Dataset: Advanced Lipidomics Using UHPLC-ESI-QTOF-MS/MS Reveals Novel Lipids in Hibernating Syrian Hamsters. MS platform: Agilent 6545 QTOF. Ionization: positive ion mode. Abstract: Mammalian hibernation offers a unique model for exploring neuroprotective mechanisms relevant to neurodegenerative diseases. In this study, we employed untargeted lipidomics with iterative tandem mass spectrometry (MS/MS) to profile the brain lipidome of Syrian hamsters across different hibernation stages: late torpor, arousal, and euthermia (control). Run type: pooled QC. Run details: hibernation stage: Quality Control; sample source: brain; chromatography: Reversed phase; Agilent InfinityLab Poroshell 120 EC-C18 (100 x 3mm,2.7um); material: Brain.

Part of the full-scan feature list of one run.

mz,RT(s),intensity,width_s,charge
423.336,619,5.7e3,21,1
415.274,619,2.4e3,18,-
1016.604,619,1.2e3,12,1
853.513,619,8.5e2,18,-
852.622,620,1.8e3,10,1
236.128,620,9.5e2,94,-
515.347,620,8.0e2,30,-
624.603,621,2.8e3,13,1
936.606,621,1.1e3,13,-
842.638,621,9.3e2,9,-
238.093,621,7.4e2,97,-
777.628,622,3.5e3,10,1
1000.465,622,1.8e3,21,1
800.645,622,9.4e2,8,-
279.093,622,7.4e2,57,-
823.639,622,7.2e2,9,-
566.550,623,9.1e2,16,-
741.560,623,8.8e2,18,-
764.563,625,1.5e3,13,1
796.522,625,1.3e3,20,1
728.560,625,1.0e3,11,1
866.588,625,7.3e2,21,1
740.556,626,1.8e3,20,-
152.107,628,8.9e2,62,-
766.617,629,8.9e2,14,1
169.133,629,7.3e2,29,-
819.609,630,9.7e2,14,-
250.144,630,8.0e2,73,-
824.616,631,1.3e3,16,1
178.125,631,1.1e3,40,-
287.207,631,7.7e2,59,-
813.542,632,1.3e3,8,-
399.317,632,1.2e3,109,-
784.629,632,1.2e3,13,1
818.603,633,2.0e3,14,-
286.232,633,7.4e2,56,-
226.134,634,9.3e2,55,-
778.617,634,7.4e2,16,-
170.998,634,7.4e2,29,-
105.029,635,1.3e3,41,-
552.505,635,7.8e2,10,-
230.957,635,7.3e2,32,-
188.968,636,1.0e3,31,-
810.645,636,1.0e3,9,-
128.954,637,4.7e3,37,-
223.116,637,2.8e3,101,-
313.274,637,2.1e3,11,1
790.620,637,1.8e3,15,1
106.966,637,1.5e3,32,-
190.942,638,2.0e3,31,-
104.992,638,9.7e2,41,-
802.673,638,9.1e2,11,1
742.618,639,1.5e3,13,-
551.503,639,1.4e3,13,-
850.673,639,1.3e3,12,1
241.004,639,1.3e3,38,-
213.009,639,1.2e3,31,-
164.925,639,9.6e2,30,-
206.913,639,7.3e2,30,-
194.118,640,5.1e3,98,-
828.692,640,3.3e3,12,1
726.542,640,1.6e3,12,1
952.611,640,9.1e2,12,1
848.615,641,1.6e3,15,1
112.095,641,1.2e3,105,-
764.599,642,1.8e3,14,1
800.670,642,8.8e2,20,-
227.175,643,4.4e3,114,-
560.539,643,8.9e2,12,-
743.621,643,8.3e2,15,-
242.284,643,8.3e2,39,-
148.954,643,7.9e2,33,-
732.552,644,1.6e3,16,1
600.532,644,1.0e3,14,1
198.993,644,9.0e2,37,-
230.248,644,7.6e2,54,-
176.139,645,8.8e2,41,-
578.549,646,1.1e3,12,-
636.603,647,5.6e3,14,1
398.312,647,3.3e3,105,-
797.586,647,2.6e3,22,-
766.571,647,1.4e3,20,1
498.487,647,1.3e3,12,-
878.585,647,1.2e3,14,1
558.429,647,9.2e2,111,-
810.680,647,8.2e2,15,1
341.263,648,1.6e3,114,-
633.581,648,9.1e2,15,1
225.131,649,5.2e3,99,-
878.525,649,2.0e3,12,1
984.470,649,1.2e3,12,1
838.512,649,9.8e2,13,1
742.571,650,2.2e3,19,-
511.397,650,1.4e3,119,-
783.573,650,1.0e3,30,-
130.086,650,7.3e2,44,-
676.527,651,3.3e3,11,1
120.091,651,1.5e3,61,-
285.229,652,3.2e3,95,-
698.510,652,1.0e3,11,-
